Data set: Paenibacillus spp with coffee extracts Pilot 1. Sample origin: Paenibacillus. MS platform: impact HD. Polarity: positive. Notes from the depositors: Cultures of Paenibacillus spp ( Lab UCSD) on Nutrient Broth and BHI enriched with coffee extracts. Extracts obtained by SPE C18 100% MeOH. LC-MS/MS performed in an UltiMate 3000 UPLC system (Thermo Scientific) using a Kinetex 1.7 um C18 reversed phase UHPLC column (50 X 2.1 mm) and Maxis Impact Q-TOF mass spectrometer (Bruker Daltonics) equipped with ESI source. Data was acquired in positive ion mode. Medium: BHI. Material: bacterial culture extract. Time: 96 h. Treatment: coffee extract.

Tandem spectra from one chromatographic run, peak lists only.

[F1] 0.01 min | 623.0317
ProductMz;RA
331.9415;16
393.9615;29
413.9692;17
415.9656;15
455.9825;20
475.9893;25
477.9848;40
540.0037;100
558.0150;35
623.0316;92

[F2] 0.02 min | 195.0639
ProductMz;RA
83.0197;9
98.0219;7
110.0355;27
123.0094;18
132.9268;13
138.0348;100
139.0373;9
150.9386;12
154.0453;9
195.0633;30

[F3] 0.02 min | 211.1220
ProductMz;RA
70.0215;49
86.0552;25
98.0217;29
114.0570;46
130.9302;13
138.0968;87
139.1019;13
154.0446;100
183.1251;52
211.1225;54

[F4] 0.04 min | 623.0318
ProductMz;RA
331.9408;13
393.9626;26
413.9691;15
415.9649;14
455.9814;22
475.9886;27
477.9838;39
540.0033;100
558.0144;35
623.0310;93

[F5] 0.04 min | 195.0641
ProductMz;RA
70.0213;6
72.8937;7
83.0196;7
110.0353;25
123.0090;16
132.9265;15
138.0352;100
150.9387;15
154.0449;6
195.0640;28

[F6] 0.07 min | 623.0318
ProductMz;RA
331.9418;15
393.9619;27
413.9696;18
415.9656;15
455.9815;22
475.9893;26
477.9847;42
540.0035;100
558.0150;36
623.0321;94

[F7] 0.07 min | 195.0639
ProductMz;RA
83.0199;5
109.0044;5
110.0355;26
123.0091;17
132.9264;11
138.0348;100
139.0378;5
150.9400;11
154.0448;7
195.0643;19

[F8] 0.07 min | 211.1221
ProductMz;RA
70.0219;79
86.0551;16
98.0218;63
114.0563;38
138.0963;100
150.9389;19
153.0363;24
154.0450;99
183.1242;50
211.1226;64

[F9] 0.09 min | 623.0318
ProductMz;RA
331.9415;16
393.9621;27
413.9692;19
415.9646;15
455.9819;23
475.9888;24
477.9843;43
540.0039;100
558.0146;36
623.0311;95

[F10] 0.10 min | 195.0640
ProductMz;RA
83.0197;8
109.0038;6
110.0356;29
123.0086;16
132.9261;18
138.0350;100
139.0383;6
150.9396;14
154.0451;9
195.0640;24

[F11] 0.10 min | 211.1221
ProductMz;RA
70.0217;54
86.0546;17
98.0217;30
114.0577;36
138.0966;49
142.9219;9
153.0366;17
154.0441;100
183.1244;28
211.1210;49

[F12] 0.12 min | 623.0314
ProductMz;RA
331.9412;14
393.9621;27
413.9693;17
415.9651;15
455.9815;22
475.9886;25
477.9848;43
540.0037;100
558.0148;34
623.0314;95

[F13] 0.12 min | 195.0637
ProductMz;RA
70.0215;5
72.8937;6
83.0197;8
110.0356;26
123.0089;16
132.9264;11
138.0348;100
150.9397;11
154.0446;6
195.0642;29

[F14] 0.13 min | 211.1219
ProductMz;RA
70.0214;63
86.0557;35
98.0218;66
114.0572;38
127.0530;15
138.0963;77
153.0362;16
154.0450;100
183.1236;33
211.1223;73

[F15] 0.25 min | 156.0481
ProductMz;RA
68.0060;7
70.0203;8
81.0034;15
82.0121;23
83.0188;59
93.0057;41
95.0216;16
110.0357;100
111.0400;9
127.0523;11

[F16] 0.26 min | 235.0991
ProductMz;RA
70.0214;5
82.0116;9
83.0195;7
93.0061;7
110.0357;100
154.0450;5
162.0750;13
207.1014;5
217.0872;6
235.0992;32

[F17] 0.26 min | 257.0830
ProductMz;RA
98.0224;25
125.0381;28
140.0374;50
168.0948;28
169.1062;20
176.0394;43
195.0894;56
196.0918;100
197.1031;35
257.0828;32

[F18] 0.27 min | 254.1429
ProductMz;RA
70.0212;4
98.0219;12
110.0354;4
125.0377;24
140.0375;23
167.0906;35
194.1044;6
195.0891;100
196.0923;9
254.1427;6

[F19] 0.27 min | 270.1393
ProductMz;RA
98.0219;6
110.0356;8
136.0302;18
141.0352;24
165.0749;23
183.0876;18
210.1011;10
211.0857;100
212.0884;7
270.1391;10

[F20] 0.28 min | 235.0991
ProductMz;RA
70.0216;5
82.0115;9
83.0195;7
93.0061;8
110.0357;100
154.0447;6
162.0749;14
207.1017;6
217.0871;7
235.0991;35

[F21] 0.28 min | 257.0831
ProductMz;RA
84.0402;35
98.0219;25
110.0353;21
125.0376;32
155.0534;20
167.0913;35
168.0947;38
195.0890;62
196.0921;100
197.1037;39

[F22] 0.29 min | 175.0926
ProductMz;RA
70.0217;100
71.0248;4
72.0376;14
84.0407;17
98.0221;4
98.9382;9
110.0356;4
116.0360;8
130.0653;17
175.0927;4

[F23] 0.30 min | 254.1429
ProductMz;RA
70.0213;5
98.0222;14
110.0355;8
125.0379;26
137.0145;6
167.0907;37
194.1052;7
195.0891;100
196.0924;11
254.1432;7

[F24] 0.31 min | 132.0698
ProductMz;RA
69.0267;20
83.0190;4
84.0403;27
86.0563;100
87.0600;11
110.0358;9
119.0007;12
122.0380;3
130.0543;4

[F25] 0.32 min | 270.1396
ProductMz;RA
110.0357;18
136.0304;18
137.0145;27
141.0351;21
165.0750;19
183.0877;14
210.1017;7
211.0857;100
212.0889;8
270.1394;10

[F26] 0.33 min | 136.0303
ProductMz;RA
91.9855;23
94.0016;8
109.0156;4
109.9996;11
119.0012;100
120.0037;8
136.0306;32

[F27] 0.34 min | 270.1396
ProductMz;RA
110.0357;39
119.0010;8
136.0303;92
137.0145;100
141.0353;24
165.0746;22
183.0875;15
211.0857;95
212.0886;8
270.1391;8

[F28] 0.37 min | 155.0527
ProductMz;RA
70.0214;81
82.0239;55
83.0301;6
84.9990;16
98.0219;7
99.0541;15
127.0538;45
128.0576;5
153.0372;6
155.0526;100

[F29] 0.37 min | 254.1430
ProductMz;RA
70.0214;3
98.0222;12
122.0630;4
125.0378;24
167.0907;40
194.1048;8
195.0890;100
196.0921;9
254.1432;7

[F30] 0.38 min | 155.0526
ProductMz;RA
70.0216;100
82.0241;66
83.0302;7
84.9995;18
98.0220;7
99.0543;12
110.0248;4
127.0538;41
153.0370;5
155.0527;91
